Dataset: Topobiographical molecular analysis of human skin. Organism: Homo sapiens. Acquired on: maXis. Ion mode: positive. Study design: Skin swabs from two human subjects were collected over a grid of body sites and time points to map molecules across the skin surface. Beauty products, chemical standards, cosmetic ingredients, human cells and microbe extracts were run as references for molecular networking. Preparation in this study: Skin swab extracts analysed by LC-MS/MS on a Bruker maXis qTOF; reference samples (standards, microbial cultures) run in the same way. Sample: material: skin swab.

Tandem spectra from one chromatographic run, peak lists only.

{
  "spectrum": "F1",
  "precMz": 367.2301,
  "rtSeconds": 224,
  "mz": [99.044, 108.065, 119.090, 123.081, 135.118, 151.077, 156.076, 159.078, 165.092, 166.095, 195.098, 196.106, 227.169, 249.107, 257.153, 260.124, 261.144, 262.145, 267.157, 277.111, 289.137, 293.208, 311.217, 315.200, 321.275, 341.124, 347.181, 350.219, 351.217, 365.138, 365.191],
  "int": [7, 7, 7, 7, 8, 8, 6, 8, 7, 6, 59, 9, 5, 7, 6, 6, 6, 6, 5, 6, 6, 6, 6, 6, 6, 7, 7, 6, 6, 100, 14]
}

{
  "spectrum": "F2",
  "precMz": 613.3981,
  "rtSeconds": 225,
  "mz": [91.047, 100.056, 125.085, 127.036, 133.085, 155.070, 177.111, 184.070, 272.156, 283.178, 327.207, 337.091, 349.188, 365.132, 389.182, 397.458, 437.265, 446.251, 460.931, 470.284, 513.971, 525.292, 534.315, 538.235, 538.290, 548.343, 580.341, 591.365, 597.308, 606.336, 609.832, 610.041, 610.357, 610.712, 611.336, 611.688],
  "int": [35, 21, 19, 24, 55, 19, 29, 26, 19, 30, 23, 20, 21, 24, 22, 19, 24, 20, 22, 22, 20, 23, 19, 23, 19, 26, 20, 19, 20, 32, 20, 100, 47, 24, 31, 36]
}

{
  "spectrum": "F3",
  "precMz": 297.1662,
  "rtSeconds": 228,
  "mz": [99.081, 100.086, 112.991, 115.068, 127.114, 127.148, 128.061, 143.080, 155.084, 168.107, 181.074, 181.121, 183.136, 189.073, 190.080, 194.072, 197.058, 199.074, 209.115, 211.075, 223.078, 224.081, 237.090, 238.096, 239.097, 239.239, 243.112, 251.100, 251.141, 251.232, 257.248, 263.169, 275.255, 277.174, 279.137, 280.140],
  "int": [17, 13, 13, 11, 14, 11, 16, 11, 11, 12, 14, 11, 12, 20, 16, 19, 12, 19, 28, 33, 25, 13, 52, 14, 12, 14, 16, 13, 14, 11, 82, 17, 19, 11, 100, 33]
}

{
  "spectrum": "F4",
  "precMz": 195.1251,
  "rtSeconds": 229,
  "mz": [109.101, 123.021, 125.037, 131.065, 133.043, 139.055, 153.053, 160.987, 175.089, 177.094],
  "int": [42, 32, 100, 42, 35, 42, 31, 40, 39, 21]
}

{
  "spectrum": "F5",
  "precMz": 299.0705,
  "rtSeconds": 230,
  "mz": [103.053, 109.078, 111.085, 111.112, 119.090, 125.998, 137.147, 139.053, 141.087, 151.150, 158.973, 160.972, 162.935, 162.967, 170.978, 176.041, 181.071, 185.066, 187.100, 197.061, 200.989, 201.111, 202.985, 213.008, 220.082, 231.079, 238.061, 240.244, 255.007, 256.023, 257.001, 257.245, 275.251, 280.136, 297.055, 297.148],
  "int": [5, 9, 5, 5, 6, 5, 6, 7, 5, 5, 11, 10, 6, 5, 5, 10, 6, 5, 6, 7, 6, 5, 10, 6, 5, 8, 6, 6, 17, 5, 8, 20, 8, 7, 100, 9]
}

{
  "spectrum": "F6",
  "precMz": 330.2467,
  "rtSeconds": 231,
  "mz": [105.033, 119.090, 125.069, 137.063, 149.059, 150.067, 150.130, 151.111, 159.969, 163.110, 172.111, 173.089, 173.135, 177.073, 179.076, 181.130, 183.153, 184.142, 188.094, 193.123, 197.118, 209.118, 210.120, 211.074, 233.126, 243.143, 265.098, 277.176, 279.021, 280.204, 295.190, 296.191, 305.084, 309.053, 311.189, 323.663],
  "int": [19, 7, 9, 8, 71, 8, 8, 7, 8, 7, 7, 7, 10, 8, 8, 7, 7, 9, 7, 7, 12, 79, 11, 8, 8, 8, 7, 17, 7, 7, 100, 30, 7, 8, 7, 8]
}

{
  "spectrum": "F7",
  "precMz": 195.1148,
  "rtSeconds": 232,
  "mz": [105.033, 106.035, 123.043, 124.047, 195.114],
  "int": [100, 24, 18, 5, 41]
}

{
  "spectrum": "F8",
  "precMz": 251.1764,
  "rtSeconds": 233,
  "mz": [105.032, 154.095, 195.099, 196.171, 205.024, 207.101, 233.149, 249.104, 249.143],
  "int": [93, 51, 36, 49, 53, 42, 100, 42, 69]
}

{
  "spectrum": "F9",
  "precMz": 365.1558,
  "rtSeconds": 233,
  "mz": [105.032, 107.086, 171.095, 183.103, 197.074, 217.081, 243.097, 258.175, 268.162, 291.200, 305.140, 312.720, 319.219, 348.176, 362.156, 363.218],
  "int": [39, 39, 57, 31, 39, 35, 43, 39, 43, 41, 35, 37, 33, 37, 39, 100]
}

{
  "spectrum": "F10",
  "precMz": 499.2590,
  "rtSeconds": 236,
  "mz": [117.073, 139.998, 145.108, 163.079, 169.083, 175.095, 183.101, 195.139, 213.092, 225.077, 237.181, 249.166, 261.110, 262.112, 263.107, 263.208, 271.104, 282.195, 319.990, 341.115, 365.096, 382.201, 444.313, 456.277, 461.845, 463.235, 465.250, 481.281, 496.305],
  "int": [7, 7, 9, 6, 7, 8, 7, 6, 6, 8, 6, 5, 100, 17, 4, 7, 6, 8, 6, 6, 8, 7, 7, 8, 7, 7, 5, 7, 6]
}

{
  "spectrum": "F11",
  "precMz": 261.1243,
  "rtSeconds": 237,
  "mz": [127.108, 166.967, 174.997, 177.057, 185.115, 186.085, 207.136, 209.152, 211.060, 218.166, 219.030, 225.152, 226.143, 244.096],
  "int": [51, 54, 59, 49, 49, 64, 100, 49, 59, 69, 51, 44, 49, 49]
}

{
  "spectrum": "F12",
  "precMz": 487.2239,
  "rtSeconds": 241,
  "mz": [105.069, 107.084, 111.081, 119.082, 132.057, 133.066, 133.085, 137.061, 146.034, 148.072, 154.057, 155.029, 158.077, 161.007, 177.048, 178.063, 179.076, 189.061, 193.065, 199.127, 221.146, 222.066, 227.077, 229.140, 231.059, 261.109, 307.196, 325.142, 326.143, 340.135, 359.134, 360.114, 430.294, 433.219, 460.342, 485.238],
  "int": [18, 12, 8, 7, 9, 7, 10, 8, 12, 10, 7, 7, 8, 9, 13, 7, 7, 7, 8, 9, 7, 8, 8, 8, 7, 17, 7, 100, 29, 7, 7, 8, 7, 8, 11, 10]
}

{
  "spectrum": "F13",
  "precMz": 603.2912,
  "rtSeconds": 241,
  "mz": [105.073, 119.086, 122.073, 124.082, 135.076, 147.045, 152.078, 161.056, 167.072, 211.129, 220.073, 227.065, 243.165, 249.072, 261.110, 262.108, 271.143, 294.060, 305.185, 312.062, 323.102, 343.156, 348.205, 365.135, 366.140, 367.235, 413.123, 433.264, 437.238, 485.735, 499.289, 551.330, 569.378, 569.662, 587.384, 600.061],
  "int": [8, 8, 11, 8, 10, 8, 7, 13, 8, 9, 8, 8, 7, 8, 29, 8, 8, 9, 9, 7, 8, 7, 8, 100, 37, 8, 8, 9, 8, 8, 9, 8, 11, 8, 8, 8]
}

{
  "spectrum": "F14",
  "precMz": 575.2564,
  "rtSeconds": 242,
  "mz": [91.056, 101.062, 107.084, 109.059, 121.099, 139.061, 145.101, 151.038, 191.141, 193.163, 197.013, 222.048, 234.068, 250.156, 261.108, 262.113, 270.146, 271.127, 273.207, 284.152, 288.181, 295.182, 335.210, 337.104, 337.197, 338.105, 358.079, 365.126, 411.266, 436.241, 478.284, 482.105, 541.293, 543.190, 543.413, 553.797],
  "int": [10, 10, 9, 8, 7, 7, 9, 12, 7, 5, 7, 8, 7, 7, 42, 6, 7, 7, 7, 7, 9, 8, 7, 100, 8, 16, 6, 8, 8, 8, 8, 8, 5, 8, 9, 8]
}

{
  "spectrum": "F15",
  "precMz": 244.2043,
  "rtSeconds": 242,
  "mz": [95.086, 105.032, 107.084, 119.090, 121.099, 125.058, 125.098, 128.105, 153.090, 163.146, 173.059, 173.132, 180.174, 181.156, 198.184, 199.189, 208.171, 209.150, 217.046, 226.044, 226.180, 227.181, 235.012],
  "int": [7, 10, 12, 9, 7, 7, 6, 7, 6, 6, 6, 9, 10, 9, 21, 5, 11, 12, 7, 7, 100, 21, 6]
}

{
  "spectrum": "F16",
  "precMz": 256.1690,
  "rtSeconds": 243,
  "mz": [105.035, 105.069, 106.034, 117.092, 131.106, 133.085, 145.061, 151.006, 163.075, 165.083, 177.105, 197.013, 197.194, 203.081, 207.093, 208.170, 223.080, 237.187, 237.224, 239.123, 254.241],
  "int": [17, 9, 8, 10, 7, 6, 7, 7, 100, 10, 6, 6, 6, 7, 8, 7, 8, 6, 6, 16, 11]
}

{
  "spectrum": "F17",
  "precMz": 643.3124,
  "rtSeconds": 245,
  "mz": [107.090, 119.086, 125.091, 135.076, 153.056, 155.076, 164.074, 175.111, 181.049, 182.052, 183.053, 187.111, 196.101, 237.089, 283.169, 296.170, 320.189, 325.189, 333.694, 343.103, 343.800, 391.187, 401.738, 417.155, 421.669, 431.243, 458.301, 469.076, 480.225, 520.146, 523.307, 541.514, 545.008, 546.318, 577.647, 641.159],
  "int": [10, 8, 8, 9, 8, 9, 8, 9, 100, 33, 10, 10, 8, 10, 12, 9, 14, 8, 11, 22, 12, 9, 9, 12, 9, 9, 9, 9, 9, 10, 9, 9, 8, 10, 9, 8]
}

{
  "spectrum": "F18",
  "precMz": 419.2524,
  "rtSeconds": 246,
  "mz": [111.080, 125.096, 157.087, 175.098, 189.106, 213.111, 214.113, 227.128, 228.132, 231.123, 232.133, 245.138, 246.141, 261.109, 315.203, 383.208, 384.211, 401.216, 402.221, 403.224, 417.218],
  "int": [6, 8, 10, 6, 7, 52, 10, 51, 7, 29, 5, 38, 4, 7, 5, 38, 7, 100, 17, 8, 4]
}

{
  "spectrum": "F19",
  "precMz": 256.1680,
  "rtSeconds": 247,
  "mz": [97.063, 105.033, 106.039, 117.091, 125.038, 157.036, 163.075, 164.081, 165.084, 179.928, 192.176, 204.944, 239.127],
  "int": [5, 19, 5, 18, 5, 4, 100, 13, 6, 4, 5, 4, 9]
}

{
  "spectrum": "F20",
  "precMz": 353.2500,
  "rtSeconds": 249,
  "mz": [108.094, 146.070, 162.134, 167.111, 179.017, 184.080, 195.104, 201.114, 211.172, 221.231, 244.040, 255.088, 257.099, 266.106, 282.054, 293.130, 294.182, 314.046, 314.310, 351.212],
  "int": [11, 12, 12, 11, 12, 12, 12, 12, 13, 11, 11, 11, 14, 14, 14, 12, 12, 11, 11, 100]
}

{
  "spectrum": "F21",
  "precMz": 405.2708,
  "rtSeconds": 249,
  "mz": [101.092, 107.089, 135.078, 139.002, 158.062, 171.101, 189.114, 217.143, 218.148, 227.128, 245.136, 251.175, 285.170, 369.227, 387.238, 388.238, 389.241],
  "int": [6, 5, 5, 4, 4, 15, 5, 21, 4, 20, 25, 4, 6, 33, 100, 13, 4]
}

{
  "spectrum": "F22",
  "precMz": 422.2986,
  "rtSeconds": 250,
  "mz": [119.047, 125.094, 126.108, 141.089, 146.078, 160.120, 185.118, 207.104, 217.143, 223.098, 227.127, 229.140, 243.118, 244.043, 245.138, 246.141, 263.150, 265.144, 286.133, 294.220, 299.124, 327.657, 347.123, 357.132, 367.143, 369.225, 370.221, 385.214, 385.252, 387.237, 387.297, 388.242, 404.209, 405.231, 419.241, 420.237],
  "int": [7, 7, 6, 9, 6, 7, 7, 8, 17, 7, 12, 8, 8, 8, 36, 9, 8, 7, 7, 7, 7, 8, 7, 7, 7, 15, 9, 7, 12, 100, 9, 28, 7, 7, 8, 8]
}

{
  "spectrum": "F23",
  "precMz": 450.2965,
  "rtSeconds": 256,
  "mz": [97.101, 111.076, 121.042, 125.094, 131.088, 149.058, 169.129, 171.101, 191.103, 227.128, 228.133, 245.138, 246.140, 261.112, 291.152, 326.168, 333.161, 342.696, 397.222, 398.231, 415.234, 416.241, 434.283],
  "int": [4, 4, 4, 5, 4, 4, 4, 4, 5, 37, 5, 100, 19, 4, 4, 4, 5, 5, 19, 7, 49, 13, 4]
}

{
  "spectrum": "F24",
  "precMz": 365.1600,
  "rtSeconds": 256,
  "mz": [122.106, 123.045, 125.052, 129.090, 146.097, 195.125, 209.123, 209.189, 240.179, 285.182, 317.169, 363.208, 363.256],
  "int": [57, 48, 61, 45, 50, 45, 43, 50, 43, 43, 50, 100, 48]
}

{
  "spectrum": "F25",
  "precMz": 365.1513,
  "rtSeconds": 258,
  "mz": [105.067, 109.101, 161.103, 163.072, 167.067, 175.079, 198.153, 220.988, 237.145, 253.142, 261.157, 267.154, 283.034, 291.071, 309.175, 324.143, 342.221, 349.196, 363.210],
  "int": [46, 46, 46, 49, 54, 51, 51, 54, 49, 46, 49, 56, 54, 49, 63, 54, 46, 46, 100]
}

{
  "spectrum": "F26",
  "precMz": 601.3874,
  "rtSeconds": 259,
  "mz": [91.056, 107.049, 108.053, 117.096, 123.078, 130.072, 133.066, 133.084, 134.068, 146.097, 151.045, 164.105, 173.132, 175.124, 177.115, 182.160, 189.125, 190.118, 205.086, 221.136, 274.157, 283.041, 283.169, 284.173, 289.164, 317.084, 365.133, 366.151, 402.169, 453.289, 500.806, 527.140, 547.299, 564.379, 590.308, 598.869],
  "int": [6, 27, 13, 6, 7, 6, 11, 10, 6, 6, 7, 8, 6, 7, 14, 6, 18, 9, 7, 8, 7, 7, 100, 30, 6, 7, 14, 6, 7, 8, 6, 6, 7, 6, 7, 7]
}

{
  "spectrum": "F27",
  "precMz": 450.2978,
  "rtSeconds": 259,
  "mz": [97.103, 107.087, 125.093, 135.082, 139.050, 151.109, 172.103, 189.111, 227.128, 227.809, 228.133, 245.139, 246.141, 253.035, 271.193, 309.172, 397.224, 398.224, 399.234, 413.248, 414.288, 415.233, 416.235, 436.287, 448.231],
  "int": [4, 7, 8, 5, 7, 5, 4, 6, 56, 4, 10, 36, 8, 4, 4, 6, 33, 8, 8, 6, 5, 100, 12, 4, 5]
}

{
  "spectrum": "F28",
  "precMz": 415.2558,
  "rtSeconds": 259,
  "mz": [97.099, 125.091, 137.099, 167.103, 171.101, 172.107, 174.109, 181.082, 183.103, 189.113, 190.114, 227.127, 240.099, 245.081, 245.133, 259.089, 261.116, 285.155, 289.245, 309.084, 317.063, 323.181, 331.161, 353.131, 360.250, 361.242, 373.267, 374.282, 379.248, 397.222, 398.220, 399.235, 399.283, 400.245, 402.225, 413.252],
  "int": [25, 23, 25, 25, 42, 26, 23, 23, 26, 30, 57, 100, 28, 25, 27, 28, 26, 23, 25, 26, 25, 23, 25, 26, 25, 26, 25, 25, 77, 80, 41, 30, 28, 27, 25, 26]
}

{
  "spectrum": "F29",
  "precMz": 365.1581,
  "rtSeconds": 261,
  "mz": [109.103, 127.112, 128.986, 135.115, 137.019, 139.077, 167.069, 171.085, 172.106, 180.078, 181.964, 185.137, 198.148, 201.071, 203.112, 219.069, 225.119, 234.117, 237.103, 240.151, 243.096, 249.149, 277.115, 278.148, 281.144, 305.176, 309.165, 326.046, 345.193, 349.211, 349.300, 363.210, 363.260],
  "int": [43, 45, 52, 50, 43, 45, 82, 52, 57, 48, 48, 48, 43, 36, 48, 48, 52, 50, 75, 48, 32, 45, 50, 52, 48, 45, 45, 50, 68, 41, 48, 100, 45]
}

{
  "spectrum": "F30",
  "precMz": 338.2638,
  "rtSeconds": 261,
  "mz": [95.058, 99.084, 107.084, 145.123, 156.076, 157.073, 183.119, 189.088, 245.072, 246.135, 276.088, 300.122, 311.062, 318.079, 319.155, 319.196, 320.164, 321.164, 322.233],
  "int": [53, 55, 50, 53, 100, 63, 45, 50, 63, 66, 50, 50, 63, 53, 45, 45, 55, 55, 45]
}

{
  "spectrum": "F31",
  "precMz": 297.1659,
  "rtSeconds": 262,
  "mz": [103.075, 107.049, 108.051, 109.103, 110.111, 123.118, 131.972, 133.065, 149.064, 153.001, 161.096, 179.177, 195.081, 204.088, 219.207, 231.170, 239.240, 244.145, 255.165, 257.246, 274.121, 275.258, 276.091, 277.092],
  "int": [5, 100, 8, 4, 4, 4, 5, 22, 5, 4, 4, 4, 4, 6, 6, 5, 11, 5, 6, 15, 7, 6, 5, 4]
}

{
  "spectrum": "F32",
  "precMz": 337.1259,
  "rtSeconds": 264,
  "mz": [105.071, 133.099, 151.116, 177.060, 199.069, 207.138, 211.094, 221.039, 235.130, 243.174, 288.131, 290.183, 301.197, 317.183, 318.244, 320.662, 335.146, 335.183, 335.212],
  "int": [59, 62, 81, 62, 81, 62, 87, 66, 66, 66, 59, 62, 62, 69, 66, 62, 62, 100, 53]
}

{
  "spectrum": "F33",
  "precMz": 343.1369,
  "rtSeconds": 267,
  "mz": [105.033, 123.085, 125.020, 126.094, 131.088, 133.065, 135.116, 137.059, 143.046, 153.018, 163.074, 171.102, 181.013, 182.118, 183.143, 189.112, 193.157, 199.024, 204.182, 205.163, 211.127, 242.053, 249.186, 250.179, 267.083, 267.148, 268.189, 285.075, 289.183, 291.195, 306.212, 310.169, 311.218, 313.073, 327.081, 341.274],
  "int": [28, 8, 9, 7, 8, 8, 9, 14, 9, 22, 100, 12, 8, 14, 7, 9, 12, 7, 9, 8, 11, 11, 16, 10, 8, 8, 24, 15, 9, 10, 9, 8, 11, 26, 9, 9]
}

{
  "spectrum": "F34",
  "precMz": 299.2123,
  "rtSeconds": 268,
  "mz": [106.065, 183.171, 236.236, 249.221, 257.247, 258.249, 266.247, 284.257],
  "int": [5, 7, 18, 8, 7, 5, 100, 11]
}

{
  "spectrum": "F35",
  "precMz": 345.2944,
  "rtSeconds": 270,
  "mz": [105.033, 107.088, 109.064, 115.085, 125.063, 134.107, 135.118, 137.129, 141.023, 141.087, 143.108, 145.094, 151.140, 153.016, 157.116, 163.076, 164.075, 165.128, 171.103, 172.118, 189.126, 195.137, 218.096, 225.178, 226.216, 227.220, 271.238, 285.209, 293.211, 309.205, 311.218, 322.088, 326.280, 328.950, 329.202, 336.161],
  "int": [14, 5, 5, 5, 6, 5, 4, 4, 5, 4, 5, 4, 6, 4, 4, 26, 7, 5, 8, 6, 4, 5, 5, 8, 100, 18, 5, 4, 6, 10, 4, 5, 5, 4, 5, 5]
}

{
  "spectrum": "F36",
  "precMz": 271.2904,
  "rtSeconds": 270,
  "mz": [136.088, 158.967, 231.130, 240.231, 241.235, 254.245, 255.252, 269.261],
  "int": [5, 4, 4, 100, 18, 21, 7, 6]
}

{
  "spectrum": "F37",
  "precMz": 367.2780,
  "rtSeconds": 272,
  "mz": [143.096, 159.118, 165.051, 207.070, 211.094, 221.101, 222.054, 244.099, 269.147, 269.897, 293.048, 314.166, 315.715, 333.218, 336.179, 338.673, 365.135],
  "int": [8, 8, 9, 8, 8, 10, 8, 10, 9, 8, 8, 8, 10, 10, 8, 8, 100]
}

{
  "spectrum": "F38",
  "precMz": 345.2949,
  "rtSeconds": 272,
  "mz": [105.033, 163.075, 164.078, 195.135, 226.217, 227.220, 291.194, 308.257, 343.279],
  "int": [5, 22, 7, 4, 100, 20, 4, 7, 4]
}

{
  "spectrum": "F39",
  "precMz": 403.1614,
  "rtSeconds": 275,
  "mz": [97.063, 135.041, 141.087, 158.104, 161.095, 165.057, 181.121, 201.086, 227.071, 231.125, 232.074, 244.151, 245.159, 256.069, 257.086, 259.156, 266.054, 284.064, 287.053, 300.067, 301.071, 302.078, 310.092, 311.086, 315.055, 315.091, 325.070, 327.054, 329.064, 330.072, 345.101, 355.046, 357.062, 358.057, 369.093, 387.100],
  "int": [49, 45, 38, 42, 38, 44, 44, 42, 38, 42, 42, 38, 45, 62, 42, 51, 42, 47, 100, 40, 100, 53, 40, 40, 65, 40, 44, 55, 64, 58, 56, 44, 82, 40, 58, 62]
}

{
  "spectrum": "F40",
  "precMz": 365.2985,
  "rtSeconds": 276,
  "mz": [93.068, 105.069, 111.047, 126.052, 131.092, 141.094, 153.127, 157.078, 157.121, 165.125, 169.083, 183.135, 215.149, 236.114, 238.144, 239.068, 240.231, 249.149, 262.214, 263.212, 276.172, 283.141, 285.296, 293.215, 303.243, 307.273, 308.273, 309.193, 309.280, 321.243, 321.288, 332.152, 349.200, 362.759, 363.214, 363.252],
  "int": [10, 10, 11, 35, 9, 10, 12, 12, 9, 9, 9, 14, 10, 10, 9, 10, 19, 9, 100, 21, 9, 9, 9, 12, 9, 74, 12, 9, 10, 10, 10, 9, 11, 9, 18, 19]
}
